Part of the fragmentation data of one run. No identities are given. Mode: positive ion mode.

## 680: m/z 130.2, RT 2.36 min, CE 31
major: m/z 74.1, 130.2
minor: m/z 57.2, 70.2, 72.1, 75.2, 83.2, 84.2, 102.1, 111.1, 112.1, 113.0

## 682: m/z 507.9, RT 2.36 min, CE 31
major: m/z 464.8, 495.9
minor: m/z 225.1, 288.2, 317.3, 401.8, 406.4, 415.3, 442.1, 446.3, 447.3, 450.7, 451.3, 466.0, 484.4, 485.1, 489.7, 497.2

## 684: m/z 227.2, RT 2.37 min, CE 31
major: m/z 209.2
minor: m/z 100.2, 117.2, 210.3

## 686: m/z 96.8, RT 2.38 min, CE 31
major: m/z 69.1, 79.3
minor: m/z 55.3, 68.2, 82.0

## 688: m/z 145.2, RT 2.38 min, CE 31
major: m/z 85.1, 127.0
minor: m/z 86.2, 99.1, 103.1

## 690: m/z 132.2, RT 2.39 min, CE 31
major: m/z 86.1
minor: m/z 74.3, 75.2, 113.2, 114.2

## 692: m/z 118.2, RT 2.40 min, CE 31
major: m/z 72.1

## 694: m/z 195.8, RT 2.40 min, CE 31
major: m/z 163.9
minor: m/z 89.1, 133.2, 135.2, 136.1, 137.1, 138.2, 149.2, 150.1, 151.0, 152.1, 153.1, 154.1, 167.2, 168.1, 177.0, 178.1, 179.1

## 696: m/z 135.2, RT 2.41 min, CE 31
major: m/z 89.2
minor: m/z 107.2

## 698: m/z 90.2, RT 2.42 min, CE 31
major: m/z 62.1, 72.1
minor: m/z 58.0, 59.1, 60.5, 61.4, 73.1, 90.2

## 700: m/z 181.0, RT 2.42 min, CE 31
major: m/z 133.1, 134.1, 149.1, 163.1
minor: m/z 120.2, 121.2, 123.1, 132.1, 135.1, 136.1, 137.2, 138.2, 139.2, 152.1, 153.2, 161.0, 162.1, 164.1

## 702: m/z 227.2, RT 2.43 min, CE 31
major: m/z 209.2
minor: m/z 100.2, 117.2, 210.2

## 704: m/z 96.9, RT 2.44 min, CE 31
major: m/z 55.2, 69.2, 79.1
minor: m/z 67.2, 70.2, 96.9

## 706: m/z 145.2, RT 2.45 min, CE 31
major: m/z 85.1, 127.0
minor: m/z 86.1, 99.1, 103.2

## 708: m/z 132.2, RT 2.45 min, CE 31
major: m/z 86.1
minor: m/z 113.1

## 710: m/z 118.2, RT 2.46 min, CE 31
major: m/z 72.1

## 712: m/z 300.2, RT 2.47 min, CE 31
major: m/z 283.2

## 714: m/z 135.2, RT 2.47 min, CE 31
major: m/z 89.1
minor: m/z 107.2

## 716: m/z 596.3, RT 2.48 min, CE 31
major: m/z 460.6, 488.0, 501.8, 502.4
minor: m/z 341.4, 394.6, 395.4, 403.7, 452.2, 452.9, 461.8, 479.3, 489.0, 493.1, 493.9, 525.9, 542.4, 583.9

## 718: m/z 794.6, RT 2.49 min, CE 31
major: m/z 537.3, 681.4, 690.0, 690.7, 717.3, 722.8, 723.4, 779.2, 782.2
minor: m/z 528.0, 594.4, 661.6, 682.4, 710.7, 711.6, 732.5, 733.1, 783.1

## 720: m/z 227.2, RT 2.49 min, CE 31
major: m/z 209.2
minor: m/z 100.2, 117.2, 210.2

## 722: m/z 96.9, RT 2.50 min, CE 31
major: m/z 55.0, 69.1, 79.1
minor: m/z 55.9, 67.1, 68.1

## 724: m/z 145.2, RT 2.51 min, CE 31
major: m/z 85.1, 127.1
minor: m/z 86.1, 99.1, 103.1

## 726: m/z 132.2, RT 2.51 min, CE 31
major: m/z 86.2
minor: m/z 113.1

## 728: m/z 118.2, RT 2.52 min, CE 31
major: m/z 72.1
minor: m/z 100.1

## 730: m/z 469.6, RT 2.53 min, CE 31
major: m/z 448.9, 457.4
minor: m/z 161.2, 189.1, 286.2, 304.1, 317.3, 344.7, 398.6, 400.8, 402.4, 406.7, 409.0, 416.4, 428.4, 442.9, 446.4, 458.1

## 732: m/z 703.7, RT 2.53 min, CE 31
major: m/z 446.3, 543.0, 551.9, 552.6, 575.4, 609.4, 629.1, 638.0, 646.9, 647.7, 685.6, 694.4, 695.0
minor: m/z 317.2, 557.2, 572.2, 610.1, 686.5

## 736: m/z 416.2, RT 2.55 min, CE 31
major: m/z 399.0
minor: m/z 340.1, 343.1, 353.2, 357.2

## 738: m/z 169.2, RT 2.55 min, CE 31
major: m/z 151.1
minor: m/z 152.2

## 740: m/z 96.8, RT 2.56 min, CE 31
major: m/z 55.0, 69.1, 79.0, 97.1
minor: m/z 67.9

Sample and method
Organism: Rattus norvegicus
Instrument: Thermo Q Exactive Orbitrap
Material: brain tissue
Method: positive mode, reversed phase C18-PFP
Sample: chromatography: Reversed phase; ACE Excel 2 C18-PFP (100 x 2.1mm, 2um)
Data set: Cocaine administration and withdrawal
